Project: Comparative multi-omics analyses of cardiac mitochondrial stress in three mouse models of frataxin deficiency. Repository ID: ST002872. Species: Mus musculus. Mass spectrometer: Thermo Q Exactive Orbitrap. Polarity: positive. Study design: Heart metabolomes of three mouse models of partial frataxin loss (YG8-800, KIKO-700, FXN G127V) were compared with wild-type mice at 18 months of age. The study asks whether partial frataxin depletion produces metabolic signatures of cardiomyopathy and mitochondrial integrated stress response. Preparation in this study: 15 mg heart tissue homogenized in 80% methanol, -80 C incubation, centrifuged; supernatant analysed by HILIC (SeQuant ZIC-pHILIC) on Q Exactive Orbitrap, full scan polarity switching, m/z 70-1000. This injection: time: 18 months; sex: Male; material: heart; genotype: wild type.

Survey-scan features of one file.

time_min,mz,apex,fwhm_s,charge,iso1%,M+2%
11.84,522.203,6.8e4,18,-,-,-
11.84,275.135,5.0e4,11,-,-,-
11.84,460.049,4.9e4,7,-,-,-
11.84,280.103,4.5e4,14,-,-,-
11.84,652.093,4.1e4,6,-,-,-
11.84,210.113,3.5e4,348,-,-,-
11.84,122.071,3.2e4,13,-,-,-
11.86,151.087,3.1e5,19,-,-,-
11.86,205.082,2.5e5,24,-,-,-
11.86,327.010,1.9e5,15,-,-,-
11.86,250.051,1.4e5,14,-,-,-
11.86,291.040,1.3e5,12,-,-,-
11.86,271.045,1.2e5,9,-,-,-
11.86,328.075,7.9e4,11,-,-,-
11.86,212.053,5.2e4,8,-,-,-
11.86,232.037,5.1e4,25,-,-,-
11.86,246.109,4.9e4,11,-,-,-
11.86,638.214,4.8e4,9,-,-,-
11.86,207.155,4.8e4,14,-,-,-
11.86,291.702,4.4e4,16,-,-,-
11.86,313.022,3.9e4,7,-,-,-
11.86,332.157,3.9e4,9,-,-,-
11.86,290.085,3.7e4,6,-,-,-
11.86,210.076,3.0e4,10,-,-,-
11.88,232.140,1.7e5,14,-,-,-
11.88,169.058,7.7e4,10,-,-,-
11.88,332.095,7.0e4,8,-,-,-
11.88,199.044,6.6e4,8,-,-,-
11.88,213.018,4.6e4,14,-,-,-
11.90,318.202,1.8e5,11,-,-,-
11.90,190.119,1.4e5,13,-,-,-
11.90,175.119,1.0e5,34,-,-,-
11.90,270.148,4.2e4,14,-,-,-
11.90,336.077,3.9e4,5,-,-,-
11.90,132.082,3.3e4,8,-,-,-
11.90,176.082,2.7e4,6,-,-,-
11.92,144.102,1.7e5,16,-,-,-
11.92,227.223,1.3e5,28,-,-,-
11.92,112.087,6.5e4,25,-,-,-
11.92,122.077,5.5e4,75,-,-,-
